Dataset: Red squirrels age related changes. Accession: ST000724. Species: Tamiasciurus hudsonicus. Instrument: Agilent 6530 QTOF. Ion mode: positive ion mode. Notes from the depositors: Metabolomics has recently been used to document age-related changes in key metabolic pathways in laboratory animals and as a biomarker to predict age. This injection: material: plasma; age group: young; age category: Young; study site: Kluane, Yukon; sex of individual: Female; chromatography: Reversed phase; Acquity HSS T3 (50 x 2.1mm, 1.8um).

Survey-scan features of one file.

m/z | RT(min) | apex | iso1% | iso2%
629.515 | 26.55 | 2.6e3 | 53 | -
995.656 | 26.56 | 2.9e3 | 75 | -
167.067 | 26.57 | 2.7e3 | - | -
619.295 | 26.59 | 3.0e3 | 50 | -
870.582 | 26.59 | 2.6e3 | - | -
414.794 | 26.60 | 2.6e3 | - | -
908.605 | 26.62 | 1.3e4 | 81 | -
833.155 | 26.62 | 4.5e3 | 71 | -
935.590 | 26.62 | 3.0e3 | 71 | -
833.642 | 26.62 | 2.9e3 | - | -
907.578 | 26.62 | 2.3e3 | - | -
435.305 | 26.63 | 8.9e3 | 58 | -
832.643 | 26.63 | 4.8e3 | 66 | -
897.641 | 26.63 | 3.7e3 | - | -
895.636 | 26.63 | 3.5e3 | - | -
903.658 | 26.63 | 3.2e3 | - | -
887.594 | 26.63 | 3.0e3 | - | -
954.600 | 26.63 | 2.9e3 | 77 | 57
431.804 | 26.63 | 2.7e3 | 61 | -
874.627 | 26.63 | 2.6e3 | - | -
893.657 | 26.64 | 5.7e3 | 72 | -
903.644 | 26.64 | 3.2e3 | - | -
898.614 | 26.64 | 3.1e3 | - | -
139.982 | 26.65 | 2.6e3 | - | -
434.305 | 26.65 | 3.3e3 | 61 | -
691.528 | 26.66 | 1.1e4 | 47 | 15
788.645 | 26.66 | 3.9e3 | - | -
889.623 | 26.67 | 2.4e3 | - | -
756.590 | 26.69 | 4.3e3 | 50 | -
159.000 | 26.69 | 3.0e3 | - | -
605.479 | 26.69 | 2.6e3 | 43 | -
778.573 | 26.69 | 2.3e3 | 50 | -
852.681 | 26.70 | 7.2e3 | 60 | -
850.630 | 26.70 | 7.7e3 | - | -
851.644 | 26.70 | 4.4e3 | - | -
828.647 | 26.72 | 8.5e3 | 59 | -
668.586 | 26.73 | 5.9e3 | 44 | -
820.663 | 26.74 | 1.1e4 | 52 | -
640.618 | 26.75 | 1.4e4 | 49 | -
708.628 | 26.75 | 2.5e3 | - | -
895.732 | 26.75 | 2.3e3 | - | -
893.720 | 26.76 | 6.2e3 | - | -
772.623 | 26.76 | 3.5e3 | 54 | -
822.664 | 26.77 | 2.7e3 | - | -
577.520 | 26.78 | 7.9e3 | 44 | 18
612.556 | 26.78 | 5.4e3 | - | -
894.726 | 26.79 | 4.2e3 | - | -
187.984 | 26.79 | 2.3e3 | - | -
317.242 | 26.80 | 3.2e3 | 33 | -
613.561 | 26.80 | 2.4e3 | - | -
744.593 | 26.80 | 2.3e3 | - | -
787.634 | 26.81 | 2.8e3 | - | -
427.801 | 26.83 | 5.3e3 | 55 | -
843.671 | 26.83 | 2.6e3 | - | -
838.632 | 26.84 | 1.5e4 | 56 | 23
896.590 | 26.84 | 2.5e3 | - | -
630.582 | 26.85 | 1.4e4 | 43 | 12
129.030 | 26.85 | 2.3e3 | - | -
608.600 | 26.85 | 3.5e3 | - | -
567.353 | 26.85 | 3.1e3 | 43 | -
782.599 | 26.87 | 5.8e3 | 54 | 35
804.586 | 26.87 | 2.5e3 | - | -
787.625 | 26.89 | 2.3e3 | - | -
919.737 | 26.90 | 1.0e4 | - | -
921.744 | 26.90 | 3.1e3 | - | -
144.065 | 26.90 | 2.3e3 | - | -
666.641 | 26.91 | 4.7e3 | - | -
603.540 | 26.91 | 2.6e3 | - | -
822.641 | 26.93 | 4.5e3 | - | -
139.982 | 26.93 | 2.7e3 | - | -
899.715 | 26.95 | 3.7e3 | - | -
920.741 | 26.95 | 6.4e3 | - | -
800.655 | 26.95 | 5.6e3 | 65 | -
780.583 | 26.95 | 4.5e3 | 51 | -
758.603 | 26.96 | 9.7e3 | 49 | 22
908.773 | 26.97 | 2.9e3 | - | -
398.778 | 26.97 | 2.8e3 | 59 | -
900.712 | 26.98 | 2.4e3 | - | -
304.941 | 26.98 | 2.4e3 | - | -
907.771 | 27.00 | 4.1e3 | - | -
909.767 | 27.00 | 2.6e3 | 70 | -
144.969 | 27.00 | 2.5e3 | - | -
631.496 | 27.00 | 2.5e3 | - | -
850.674 | 27.01 | 4.9e3 | 72 | -
901.725 | 27.02 | 1.1e4 | 62 | -
272.949 | 27.03 | 2.9e3 | - | -
656.594 | 27.05 | 3.0e3 | 47 | -
601.341 | 27.06 | 1.4e4 | 39 | 22
758.223 | 27.06 | 4.2e3 | 74 | 62
789.677 | 27.06 | 3.0e3 | 66 | -
627.538 | 27.06 | 2.8e3 | - | -
763.179 | 27.08 | 4.0e3 | - | -
909.746 | 27.08 | 2.7e3 | - | -
705.504 | 27.09 | 3.0e3 | - | -
765.179 | 27.09 | 2.8e3 | 49 | -
621.545 | 27.09 | 2.7e3 | 46 | -
787.613 | 27.09 | 2.5e3 | - | -
330.251 | 27.10 | 7.3e3 | 44 | -
652.588 | 27.10 | 5.6e3 | 47 | 18
339.290 | 27.10 | 5.3e3 | 25 | -
